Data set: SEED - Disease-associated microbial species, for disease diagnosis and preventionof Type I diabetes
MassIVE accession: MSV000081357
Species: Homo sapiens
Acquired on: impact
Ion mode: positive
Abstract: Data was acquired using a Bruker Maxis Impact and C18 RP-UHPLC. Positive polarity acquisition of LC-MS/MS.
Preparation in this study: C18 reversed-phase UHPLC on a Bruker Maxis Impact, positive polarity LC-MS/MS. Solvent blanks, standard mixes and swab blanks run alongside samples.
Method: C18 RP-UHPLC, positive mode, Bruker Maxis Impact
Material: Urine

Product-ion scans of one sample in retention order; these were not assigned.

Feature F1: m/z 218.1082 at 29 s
<MZ>84.082 105.034 116.107 129.020 147.030 156.138 173.012 174.987 179.002 189.007 191.025 197.010 215.022 218.107</MZ>
<h>84.4 50.4 61.5 47.6 49.8 36.2 69.0 40.4 40.1 37.0 38.1 70.4 77.4 100.0</h>

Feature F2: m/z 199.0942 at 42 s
<MZ>82.051 95.060 105.041 106.991 125.005 138.964 140.958 151.123 156.974 158.970 174.980 176.980 179.119 194.989</MZ>
<h>11.8 10.9 10.9 10.6 9.3 19.2 15.0 24.9 28.8 18.0 100.0 59.9 15.8 20.6</h>

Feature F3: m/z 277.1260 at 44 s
<MZ>149.024 185.013 198.930 203.025 216.939 219.055 231.078 234.951 235.951 236.949 252.963 253.960 259.115 277.127</MZ>
<h>13.3 5.2 9.5 6.5 13.6 6.8 5.9 100.0 10.3 12.4 24.8 6.1 26.8 6.9</h>

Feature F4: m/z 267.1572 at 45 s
<MZ>123.091 165.102 166.104 167.115 174.986 215.020 219.054 227.019 234.953 248.965 249.146 251.017 265.154 267.159</MZ>
<h>17.0 100.0 12.1 13.3 11.2 9.1 8.4 6.9 21.8 6.8 7.6 7.4 85.5 47.5</h>

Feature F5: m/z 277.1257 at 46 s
<MZ>149.022 189.042 198.929 203.023 216.941 221.034 231.077 234.951 235.950 236.952 252.961 259.116 275.112 277.125</MZ>
<h>11.4 6.0 11.0 7.3 16.9 5.7 8.8 100.0 16.9 8.4 26.5 26.0 9.3 7.5</h>

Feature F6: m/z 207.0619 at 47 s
<MZ>84.959 105.034 107.070 118.065 131.000 138.964 145.013 146.061 156.972 161.050 174.985 184.970 189.042 197.014</MZ>
<h>18.6 13.9 8.4 23.4 10.0 8.8 11.0 10.0 22.9 10.3 100.0 35.9 8.4 9.3</h>

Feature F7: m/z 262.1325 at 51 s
<MZ>105.032 109.027 123.090 165.102 166.103 189.042 205.035 207.055 215.060 234.950 235.951 236.947 244.937 262.135</MZ>
<h>8.9 10.1 24.0 97.5 6.7 6.7 8.9 9.6 9.0 25.7 8.8 11.8 8.8 100.0</h>

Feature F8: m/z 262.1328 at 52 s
<MZ>100.075 109.027 123.090 124.062 165.066 165.102 171.035 205.039 216.941 234.952 236.949 252.961 254.952 262.134</MZ>
<h>7.5 7.6 18.2 6.5 6.7 71.3 6.5 11.4 7.3 22.5 7.1 12.1 7.9 100.0</h>

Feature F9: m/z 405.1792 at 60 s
<MZ>129.018 181.054 199.063 200.067 217.074 218.080 227.057 233.074 235.084 245.070 246.073 263.080 264.081</MZ>
<h>5.1 6.4 40.0 4.0 100.0 8.5 7.9 5.8 27.1 77.8 5.6 30.4 4.0</h>

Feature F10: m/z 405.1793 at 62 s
<MZ>129.017 181.052 199.064 200.068 217.075 218.075 227.058 233.070 235.085 245.069 246.071 263.080</MZ>
<h>7.6 11.9 35.5 4.5 100.0 8.0 12.4 9.2 25.6 71.0 7.2 34.7</h>

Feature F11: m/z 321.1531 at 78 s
<MZ>160.992 179.000 197.012 201.104 207.056 207.114 215.024 219.021 234.953 299.902 303.142 304.147 319.138 321.154</MZ>
<h>6.4 14.0 21.6 6.3 8.3 7.9 27.0 6.4 7.0 7.7 100.0 9.2 17.6 38.3</h>

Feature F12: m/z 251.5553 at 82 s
<MZ>123.044 128.985 139.038 197.012 198.930 203.059 209.010 216.940 227.022 234.951 235.947 247.049</MZ>
<h>5.6 5.5 13.6 5.4 17.2 4.7 4.6 16.2 6.0 100.0 8.0 4.1</h>

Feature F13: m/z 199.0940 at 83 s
<MZ>91.054 105.036 106.990 120.951 125.001 138.964 140.960 156.973 158.971 174.983 175.985 176.979 192.986 194.991</MZ>
<h>6.8 7.1 7.6 7.2 13.4 20.3 18.8 46.5 24.0 100.0 6.9 76.7 9.8 29.6</h>

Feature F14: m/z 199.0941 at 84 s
<MZ>106.992 120.952 125.003 138.963 140.958 156.974 158.969 174.982 175.976 176.980 192.983 194.990</MZ>
<h>4.1 7.6 8.7 11.4 12.9 26.8 13.0 100.0 6.2 52.4 5.1 13.2</h>

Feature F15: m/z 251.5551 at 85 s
<MZ>110.976 128.983 139.040 174.986 198.930 200.947 202.016 209.010 216.940 227.021 234.951 235.952 245.032</MZ>
<h>4.5 4.9 10.3 8.1 10.1 7.5 4.8 4.1 17.1 6.3 100.0 7.4 4.1</h>

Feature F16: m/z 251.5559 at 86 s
<MZ>116.013 123.044 139.041 174.987 183.034 198.929 200.948 209.010 215.020 216.940 227.023 234.951 235.951 245.035</MZ>
<h>4.3 8.6 20.9 4.8 4.3 10.1 4.7 5.0 4.6 13.0 9.3 100.0 8.6 4.5</h>

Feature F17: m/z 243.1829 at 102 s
<MZ>81.069 84.079 102.091 123.118 128.106 131.001 155.035 162.054 173.051 177.137 181.050 184.165 197.052 234.951</MZ>
<h>14.4 11.0 100.0 33.1 9.1 4.4 5.2 5.1 7.3 28.0 8.2 5.3 5.1 5.9</h>

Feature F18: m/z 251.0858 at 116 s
<MZ>198.930 216.941 234.951 235.949</MZ>
<h>7.4 20.3 100.0 4.1</h>

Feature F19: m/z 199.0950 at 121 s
<MZ>106.991 120.953 125.001 138.964 140.961 156.973 158.970 171.032 174.984 175.973 176.981 192.985 194.992 197.011</MZ>
<h>10.4 5.6 5.6 14.6 5.8 20.3 22.7 5.4 100.0 6.8 51.1 13.7 18.9 7.5</h>

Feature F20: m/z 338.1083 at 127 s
<MZ>137.060 185.081 197.010 215.023 221.070 276.903 294.917 295.922 296.915 308.905 312.929 314.927 331.213 338.106</MZ>
<h>18.1 27.7 34.0 19.9 41.6 28.2 78.9 22.4 23.3 22.8 100.0 21.2 27.3 65.8</h>

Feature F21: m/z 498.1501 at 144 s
<MZ>115.038 153.054 170.057 185.080 186.085 194.057 197.081 209.078 227.093 251.123 281.099 283.153 317.083</MZ>
<h>4.2 20.6 7.0 100.0 11.5 5.0 6.2 7.3 6.8 5.4 4.6 5.2 7.2</h>

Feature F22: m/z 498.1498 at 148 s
<MZ>115.038 153.054 154.062 170.057 185.081 186.084 197.080 209.080 227.091 251.125 259.066 317.083 403.094</MZ>
<h>4.9 19.9 4.4 5.6 100.0 7.8 7.1 9.0 5.5 7.2 5.0 5.8 4.8</h>

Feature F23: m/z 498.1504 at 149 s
<MZ>153.055 154.061 167.071 170.058 185.081 186.084 194.057 197.080 209.081 227.091 251.124 259.065 317.084 403.090</MZ>
<h>22.1 5.6 5.1 5.8 100.0 10.2 5.2 7.3 10.4 7.2 4.8 5.2 5.6 4.6</h>

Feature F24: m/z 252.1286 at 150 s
<MZ>108.068 121.076 137.059 174.983 191.154 198.930 216.939 219.149 220.152 234.148 234.951 235.954 237.159 252.128</MZ>
<h>17.4 7.5 7.3 7.5 39.7 14.5 12.3 85.0 6.3 9.5 100.0 11.2 51.4 29.3</h>

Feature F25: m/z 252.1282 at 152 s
<MZ>81.070 84.081 102.091 116.106 123.117 137.058 191.155 198.931 216.939 219.148 234.147 234.951 235.951 252.126</MZ>
<h>5.9 8.0 16.9 9.6 9.6 5.6 12.1 9.5 11.9 6.1 8.1 100.0 11.9 26.6</h>

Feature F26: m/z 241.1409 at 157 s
<MZ>105.033 110.975 126.055 128.986 135.080 146.997 163.077 165.006 171.031 199.063 217.074 225.046 233.071 241.141</MZ>
<h>27.1 25.4 16.0 23.4 10.7 19.4 9.8 12.4 12.2 27.0 42.3 16.4 12.3 100.0</h>

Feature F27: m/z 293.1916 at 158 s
<MZ>81.069 84.081 99.043 101.023 102.091 123.117 145.050 180.102 193.139 197.013 202.107 203.111 215.023 228.123</MZ>
<h>14.8 13.7 9.3 7.3 56.0 42.2 61.8 21.3 15.6 7.2 100.0 9.4 8.7 9.4</h>

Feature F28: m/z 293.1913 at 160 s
<MZ>81.069 84.080 102.091 123.117 145.049 180.102 193.137 197.011 199.063 202.107 215.023 215.062 217.075 234.949</MZ>
<h>15.8 15.4 73.5 46.7 72.8 22.3 12.2 32.6 12.2 100.0 36.0 12.0 11.5 11.8</h>

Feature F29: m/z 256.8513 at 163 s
<MZ>81.068 84.081 99.044 102.091 123.117 128.108 145.049 156.081 202.107 216.941 234.951 235.952 236.948 252.957</MZ>
<h>18.4 21.6 8.6 100.0 34.1 12.7 35.0 17.2 34.9 8.9 52.1 8.2 13.3 14.1</h>

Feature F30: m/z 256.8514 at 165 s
<MZ>81.070 84.081 99.043 101.021 102.091 103.094 105.035 123.116 128.107 145.050 202.108 216.941 234.950 252.959</MZ>
<h>32.8 19.1 9.1 8.6 100.0 11.1 8.0 44.1 8.2 45.6 43.3 8.4 61.1 16.0</h>

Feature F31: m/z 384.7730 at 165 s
<MZ>95.084 102.091 103.091 123.116 128.105 145.050 184.165 202.108 207.135 284.182 305.161 313.204 331.218 383.207</MZ>
<h>10.9 100.0 10.2 35.4 20.2 20.4 9.6 42.3 13.0 8.3 10.2 9.0 13.3 25.7</h>

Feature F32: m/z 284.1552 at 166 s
<MZ>84.961 107.049 167.068 177.139 191.155 197.047 215.059 233.069 247.137 249.158 265.142 266.147 282.138 284.154</MZ>
<h>6.6 12.5 13.4 8.5 10.0 7.4 16.4 14.9 10.7 8.0 100.0 21.5 7.3 39.3</h>

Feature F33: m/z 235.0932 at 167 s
<MZ>93.069 95.085 105.029 119.085 131.002 145.050 151.076 158.926 162.092 177.008 197.013 198.926 215.026 216.940</MZ>
<h>19.3 24.2 29.2 20.7 17.4 18.7 19.1 27.9 17.8 33.9 17.8 62.4 18.9 100.0</h>

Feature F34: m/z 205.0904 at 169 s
<MZ>100.990 113.037 119.001 126.043 137.012 139.052 143.002 145.017 161.065 163.028 174.985 181.039 183.078 189.043</MZ>
<h>35.6 11.8 36.4 35.5 21.1 37.2 15.7 57.1 56.7 100.0 22.6 67.7 23.3 48.1</h>

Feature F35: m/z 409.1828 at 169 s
<MZ>349.183 407.189 409.187</MZ>
<h>18.8 100.0 21.5</h>

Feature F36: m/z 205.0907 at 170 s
<MZ>100.991 113.037 119.001 126.043 137.012 139.052 145.017 148.058 161.066 163.028 174.984 181.039 183.078 189.045</MZ>
<h>41.5 11.1 43.5 27.6 21.1 22.7 38.7 14.8 21.4 100.0 35.2 34.8 18.7 28.8</h>

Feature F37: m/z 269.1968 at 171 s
<MZ>70.065 112.085 129.070 159.079 177.044 187.076 191.118 233.166 244.086 249.106 249.148 251.175 267.121 267.157</MZ>
<h>79.7 31.1 12.5 24.7 10.7 11.2 14.5 14.8 21.0 13.0 15.1 11.7 30.6 100.0</h>

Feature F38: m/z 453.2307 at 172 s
<MZ>251.125 389.216 391.194 435.220 436.222 451.214 453.230</MZ>
<h>2.8 3.5 3.6 67.7 16.4 58.8 100.0</h>

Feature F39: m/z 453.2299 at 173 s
<MZ>239.125 251.122 389.213 391.195 435.220 436.221 451.215 453.231</MZ>
<h>3.1 3.1 5.1 6.3 66.7 14.4 70.6 100.0</h>

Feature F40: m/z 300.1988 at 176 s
<MZ>81.070 102.091 115.039 123.117 145.049 159.065 193.038 195.032 202.107 213.043 216.123 231.054 232.057 249.064</MZ>
<h>7.9 32.9 6.6 20.6 16.3 13.3 7.9 13.4 24.8 44.0 17.2 100.0 8.9 65.8</h>

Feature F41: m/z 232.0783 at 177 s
<MZ>139.005 141.025 157.016 159.033 171.032 175.027 177.022 177.040 185.048 187.028 189.045 193.038 195.032 213.042</MZ>
<h>24.3 18.8 49.3 18.8 25.3 66.5 21.2 17.1 16.7 23.5 34.8 74.6 60.9 100.0</h>

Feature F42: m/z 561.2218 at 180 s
<MZ>213.043 231.054 249.064 250.068 387.133 388.136 405.143</MZ>
<h>11.9 43.0 66.1 6.6 100.0 17.5 4.4</h>

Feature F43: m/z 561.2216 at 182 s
<MZ>231.052 233.072 235.085 249.066 257.135 267.156 321.130 323.148 325.160 337.104 387.133 399.170 401.154 401.183</MZ>
<h>50.8 19.6 31.8 100.0 23.5 35.1 24.7 20.9 30.0 97.6 29.7 42.8 24.0 26.2</h>

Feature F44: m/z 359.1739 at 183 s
<MZ>181.053 199.064 215.058 217.075 218.079 233.069 235.085 236.088</MZ>
<h>7.7 35.4 9.6 83.4 6.9 15.0 100.0 8.3</h>

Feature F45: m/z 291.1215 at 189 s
<MZ>119.084 139.052 160.988 161.061 163.027 179.000 197.013 207.054 215.023 225.091 233.072 251.083 261.103 291.123</MZ>
<h>10.2 8.9 15.6 11.1 9.5 29.0 59.0 14.3 71.4 9.5 18.4 10.0 14.0 100.0</h>

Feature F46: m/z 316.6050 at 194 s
<MZ>98.975 105.033 110.975 116.985 128.986 146.997 149.060 159.080 167.071 181.050 187.075 219.101 231.102 249.112</MZ>
<h>46.9 43.4 19.0 18.1 24.5 18.8 100.0 32.1 54.2 37.6 23.8 20.6 15.3 65.2</h>

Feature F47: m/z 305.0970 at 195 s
<MZ>98.975 110.976 167.069 181.050 182.051 211.068 217.077 229.075 230.076 231.092 237.029 247.085 249.112 275.082</MZ>
<h>16.8 22.3 35.7 75.0 20.6 23.6 19.1 43.8 16.5 40.9 17.2 100.0 43.5 20.4</h>

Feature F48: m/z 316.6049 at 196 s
<MZ>98.975 105.033 110.975 116.985 128.983 146.998 149.060 159.080 167.070 181.049 187.075 219.101 229.040 249.111</MZ>
<h>44.1 52.6 22.2 18.5 15.0 14.7 100.0 28.2 44.7 43.0 22.4 17.0 16.7 56.0</h>

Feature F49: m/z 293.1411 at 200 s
<MZ>105.034 123.042 142.063 160.991 164.071 179.001 197.012 203.058 215.022 216.028 248.169 276.159 291.118 293.137</MZ>
<h>14.1 10.7 11.3 39.2 17.8 47.2 83.6 12.9 100.0 14.1 10.5 24.8 24.5 35.4</h>

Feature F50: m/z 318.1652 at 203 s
<MZ>105.035 149.059 150.062 181.049 189.046 207.054 227.060 233.071 237.029 245.069 261.042 263.083 301.094 316.153</MZ>
<h>32.9 31.2 46.7 100.0 17.4 23.6 23.2 20.9 22.9 72.9 24.3 47.0 19.2 20.6</h>

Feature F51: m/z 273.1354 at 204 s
<MZ>81.069 142.064 151.070 160.075 185.048 189.043 203.059 209.046 221.070 227.059 234.952 245.069 246.071 263.081</MZ>
<h>9.9 34.1 100.0 56.0 18.0 7.8 25.2 10.0 14.3 27.5 15.8 37.6 7.7 22.6</h>

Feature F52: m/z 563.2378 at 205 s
<MZ>227.059 245.069 263.080 267.156 301.096 302.099 319.106 320.110 563.237</MZ>
<h>4.2 14.5 21.7 6.1 40.9 6.2 100.0 14.2 7.3</h>

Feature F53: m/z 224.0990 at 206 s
<MZ>93.020 98.975 107.049 112.990 131.001 149.012 157.017 167.022 171.032 174.986 184.970 189.042 193.037 221.070</MZ>
<h>10.7 12.4 11.5 15.7 82.1 100.0 13.4 37.1 11.4 23.1 18.8 14.6 18.1 10.6</h>

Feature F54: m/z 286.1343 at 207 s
<MZ>97.064 111.081 125.060 174.983 185.049 203.059 205.121 209.118 223.056 231.083 245.067 251.129 257.093 267.050</MZ>
<h>17.1 14.8 100.0 25.8 14.3 15.6 21.2 49.5 14.2 18.3 16.5 18.8 36.8 15.6</h>

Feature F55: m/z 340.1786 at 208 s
<MZ>105.033 136.075 164.072 167.071 174.070 207.056 208.055 233.067 240.085 251.080 315.660 337.673 338.173 340.179</MZ>
<h>60.3 61.2 100.0 41.3 42.4 94.8 44.9 54.5 56.6 67.6 55.2 97.5 61.6 86.6</h>

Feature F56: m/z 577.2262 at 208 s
<MZ>167.070 261.110 263.081 265.141 267.158 291.119 307.150 337.105 338.106 365.137 445.183 575.216 575.270 577.226</MZ>
<h>3.0 3.5 4.1 5.8 4.4 5.5 13.0 11.3 2.5 4.7 1.7 2.1 1.7 100.0</h>

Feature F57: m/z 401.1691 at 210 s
<MZ>211.094 212.097 229.092 231.083 247.102 249.092 337.160 339.174 355.170 365.154 373.181 383.165 384.168 399.189</MZ>
<h>100.0 8.8 14.1 6.7 11.0 16.4 17.1 7.8 16.1 6.5 7.4 35.4 7.2 5.4</h>

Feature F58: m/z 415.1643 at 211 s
<MZ>189.043 209.049 227.059 245.070 246.073 263.080 264.083 281.092 415.165</MZ>
<h>4.4 7.3 38.0 100.0 9.9 99.5 10.3 5.2 8.5</h>

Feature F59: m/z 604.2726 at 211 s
<MZ>227.059 245.070 263.080 264.084 415.164 416.168 417.169 433.175</MZ>
<h>9.0 29.5 50.3 4.9 100.0 20.0 4.3 4.1</h>

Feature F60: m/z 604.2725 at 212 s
<MZ>227.059 245.070 263.080 264.084 415.164 416.168 417.169 433.174</MZ>
<h>9.4 32.9 60.5 6.1 100.0 20.1 4.0 4.3</h>

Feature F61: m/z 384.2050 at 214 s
<MZ>89.060 133.085 144.078 177.112 189.044 207.055 251.079 277.095 359.684 365.244 381.196 381.698 382.197 384.206</MZ>
<h>15.1 14.6 6.4 8.0 3.6 7.1 4.2 4.6 3.7 3.9 8.9 21.8 9.7 100.0</h>

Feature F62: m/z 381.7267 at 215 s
<MZ>89.059 133.086 144.076 177.112 196.086 207.055 218.098 233.068 240.113 251.080 277.095 359.184 359.686 379.212</MZ>
<h>100.0 74.7 22.0 60.9 36.6 47.6 22.3 39.3 28.8 62.9 72.7 58.0 26.2 27.3</h>

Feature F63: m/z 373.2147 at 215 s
<MZ>89.059 109.101 133.086 135.117 137.060 137.096 175.147 177.112 193.159 257.104 283.085 301.096 353.152 371.160</MZ>
<h>96.8 27.1 100.0 22.4 18.8 20.5 16.7 38.8 33.9 33.2 19.0 27.6 30.1 36.5</h>

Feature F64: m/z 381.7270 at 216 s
<MZ>89.060 107.049 133.086 163.028 177.112 196.087 207.055 233.069 237.158 240.111 251.079 277.097 359.183 379.213</MZ>
<h>100.0 39.7 53.1 29.8 43.5 37.9 42.6 36.2 52.8 43.8 60.7 61.2 55.4 63.4</h>

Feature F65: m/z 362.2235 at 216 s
<MZ>105.033 163.076 167.071 205.061 219.079 220.086 233.092 234.095 247.107 289.153 301.096 345.180 346.185 347.193</MZ>
<h>5.7 9.7 10.2 5.5 7.4 6.6 35.3 5.4 7.7 7.2 5.2 100.0 22.4 9.4</h>

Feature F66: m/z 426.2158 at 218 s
<MZ>89.058 180.102 225.147 235.143 238.040 249.156 253.156 305.162 349.181 423.205 423.718 424.207 424.241 426.217</MZ>
<h>13.2 69.1 11.2 23.5 10.4 12.9 34.5 12.8 10.4 29.9 14.3 23.8 21.8 100.0</h>

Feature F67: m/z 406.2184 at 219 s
<MZ>89.060 133.086 161.063 163.030 177.113 207.055 225.147 233.073 251.080 277.096 403.210 403.712 404.212 406.218</MZ>
<h>16.7 17.1 4.5 5.0 9.0 6.2 4.5 6.4 9.3 7.1 18.8 25.0 7.7 100.0</h>

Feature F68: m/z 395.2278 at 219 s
<MZ>80.055 89.060 105.034 124.085 133.086 149.059 177.113 197.014 215.024 230.070 267.078 285.064 393.162 393.196</MZ>
<h>19.0 100.0 38.8 28.7 59.3 28.9 23.5 21.9 20.0 27.8 19.6 21.0 21.0 32.5</h>

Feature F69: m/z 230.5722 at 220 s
<MZ>77.039 95.049 105.034 106.037 117.001 149.060 150.063 160.992 163.028 179.002 197.012 198.016 215.023 216.026</MZ>
<h>10.1 11.8 100.0 10.2 5.4 44.1 4.7 22.5 8.6 47.3 73.6 6.7 91.7 8.5</h>

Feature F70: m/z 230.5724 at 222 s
<MZ>77.039 95.049 105.034 106.037 117.001 149.060 150.063 160.992 163.028 179.002 197.013 198.016 215.023 216.027</MZ>
<h>11.0 12.8 100.0 9.4 4.3 44.0 6.1 22.4 7.5 48.7 77.5 6.3 91.6 8.3</h>

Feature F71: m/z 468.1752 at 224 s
<MZ>105.033 121.029 228.073 233.078 258.085 261.111 267.055 267.089 273.097 282.103 285.066 353.105 363.130 371.120</MZ>
<h>35.6 20.2 23.0 25.3 27.9 37.8 25.8 29.8 24.2 30.7 29.5 22.6 100.0 24.0</h>

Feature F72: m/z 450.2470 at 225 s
<MZ>89.060 133.087 144.078 177.112 233.076 247.087 251.083 277.098 301.099 425.224 447.238 447.740 448.237 450.247</MZ>
<h>10.3 12.8 3.3 8.7 4.7 2.4 3.9 3.2 3.6 4.2 32.7 16.8 7.7 100.0</h>

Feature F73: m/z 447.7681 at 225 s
<MZ>89.060 133.087 144.078 166.091 177.113 221.140 233.079 234.082 235.086 247.087 251.079 277.097 425.225 445.239</MZ>
<h>83.1 100.0 18.9 19.9 52.1 17.0 54.1 28.7 20.0 15.1 24.6 18.2 22.4 15.2</h>

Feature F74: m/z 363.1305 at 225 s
<MZ>105.034 149.059 177.057 195.069 215.025 247.086 251.127 279.138 301.103 319.080 347.182 349.201 353.111 361.167</MZ>
<h>75.4 48.3 49.9 52.0 64.5 79.3 44.2 44.5 59.5 100.0 48.1 59.7 48.8 81.8</h>

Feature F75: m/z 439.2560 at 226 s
<MZ>89.059 133.085 177.112 181.049 231.100 233.080 234.081 247.087 267.171 283.087 285.116 301.098 319.109 437.253</MZ>
<h>14.0 15.5 9.6 8.9 8.1 100.0 6.2 9.9 7.7 8.9 8.5 36.7 5.7 58.5</h>

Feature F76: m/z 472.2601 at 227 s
<MZ>89.061 133.086 144.078 177.112 182.094 233.079 261.110 265.143 277.098 301.097 469.253 469.753 470.252 472.261</MZ>
<h>5.4 8.3 4.8 7.0 3.8 7.6 7.7 4.2 3.7 6.5 23.2 16.0 6.8 100.0</h>

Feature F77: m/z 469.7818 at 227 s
<MZ>89.061 133.086 144.077 177.113 233.077 251.081 261.111 267.124 277.101 301.098 344.173 447.238 467.262 468.256</MZ>
<h>68.4 100.0 41.1 62.5 24.9 21.1 57.1 19.1 20.5 32.3 33.5 20.1 57.4 23.9</h>

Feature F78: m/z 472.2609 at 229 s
<MZ>89.060 133.087 177.115 180.104 233.079 261.110 265.143 277.098 345.182 447.098 469.252 469.753 470.256 472.261</MZ>
<h>10.5 15.3 6.2 5.7 18.5 15.8 9.3 6.1 6.2 8.6 28.8 14.5 7.1 100.0</h>

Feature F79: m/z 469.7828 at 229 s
<MZ>89.060 133.086 144.077 156.078 177.114 233.076 261.110 275.082 343.168 344.175 345.183 447.100 467.264 468.260</MZ>
<h>54.8 75.9 22.7 30.7 29.8 50.9 76.3 22.0 21.4 71.1 32.0 57.3 100.0 40.4</h>

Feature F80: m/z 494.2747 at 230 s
<MZ>89.060 133.086 144.079 166.091 177.114 233.077 251.083 267.157 277.096 491.265 491.767 492.269 492.769 494.275</MZ>
<h>5.5 8.1 4.3 2.7 4.7 1.7 1.6 1.6 1.6 17.5 8.6 4.7 1.5 100.0</h>

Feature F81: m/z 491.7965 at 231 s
<MZ>89.060 133.086 144.078 166.091 177.113 180.104 221.139 233.079 267.159 277.102 303.145 469.258 489.271 490.282</MZ>
<h>78.1 100.0 32.8 25.3 61.9 17.5 18.6 23.8 18.1 16.7 44.0 13.8 51.4 13.1</h>

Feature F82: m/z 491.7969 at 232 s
<MZ>89.060 133.087 177.114 180.103 233.078 267.160 277.101 303.144 304.148 311.084 474.362 475.369 489.270 490.274</MZ>
<h>26.5 24.5 13.9 17.9 13.9 14.0 14.0 59.3 14.5 13.1 100.0 29.2 55.0 23.3</h>

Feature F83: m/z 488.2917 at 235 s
<MZ>110.072 178.100 180.104 184.110 196.110 197.113 261.111 474.363 488.292</MZ>
<h>4.5 22.1 4.7 4.8 100.0 11.0 4.9 6.5 22.4</h>

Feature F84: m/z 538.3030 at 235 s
<MZ>89.060 133.087 144.079 166.091 177.114 180.103 221.141 323.151 477.255 535.296 535.796 536.296 536.795 538.304</MZ>
<h>4.8 6.9 3.7 2.0 4.7 1.6 1.7 1.7 1.5 10.4 6.6 4.2 1.5 100.0</h>

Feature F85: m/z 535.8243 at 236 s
<MZ>89.060 133.087 144.078 166.091 177.114 180.105 188.105 221.140 233.077 277.100 323.152 347.173 533.298 534.305</MZ>
<h>48.2 100.0 31.3 22.3 45.5 13.9 10.9 15.6 9.7 15.5 17.1 31.5 50.4 20.1</h>

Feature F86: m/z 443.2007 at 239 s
<MZ>233.081 237.113 241.078 259.088 260.091 261.110 277.100 278.103 295.108 428.321 430.335 441.214 441.251 443.202</MZ>
<h>46.6 8.7 20.5 81.1 8.7 5.9 100.0 13.3 10.8 9.2 6.9 8.3 8.0 10.5</h>

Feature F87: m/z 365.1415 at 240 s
<MZ>95.086 105.034 211.064 243.094 247.090 261.107 265.103 331.245 347.235 349.202 349.255 363.184 363.217 365.144</MZ>
<h>23.6 26.6 17.5 27.4 41.6 19.4 18.8 19.0 33.4 55.0 83.9 86.8 100.0 84.4</h>

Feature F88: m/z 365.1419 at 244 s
<MZ>107.050 149.060 166.093 167.073 177.011 180.103 233.079 249.114 331.242 349.207 349.256 350.260 363.183 365.143</MZ>
<h>40.2 23.3 12.8 22.3 11.9 18.8 12.6 16.6 35.5 28.5 100.0 15.5 80.5 58.5</h>

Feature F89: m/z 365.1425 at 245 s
<MZ>126.094 135.046 149.062 154.125 165.059 167.073 172.137 180.106 249.113 349.202 349.258 363.185 363.221 365.143</MZ>
<h>34.3 29.7 67.6 47.1 74.2 44.3 36.4 29.0 77.0 40.1 61.5 100.0 67.8 80.2</h>

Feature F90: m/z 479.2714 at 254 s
<MZ>99.045 133.103 145.103 147.082 159.119 180.104 247.173 267.161 281.160 407.225 425.240 461.264 477.260 479.265</MZ>
<h>84.1 39.9 36.4 40.7 47.6 37.3 100.0 54.4 37.1 37.0 47.5 50.8 93.5 70.0</h>

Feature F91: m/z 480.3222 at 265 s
<MZ>261.115 380.338 381.340 382.353 383.357 398.347 400.364 401.366 478.321 480.322</MZ>
<h>4.3 26.0 8.1 100.0 30.3 9.1 45.2 14.1 26.0 60.4</h>
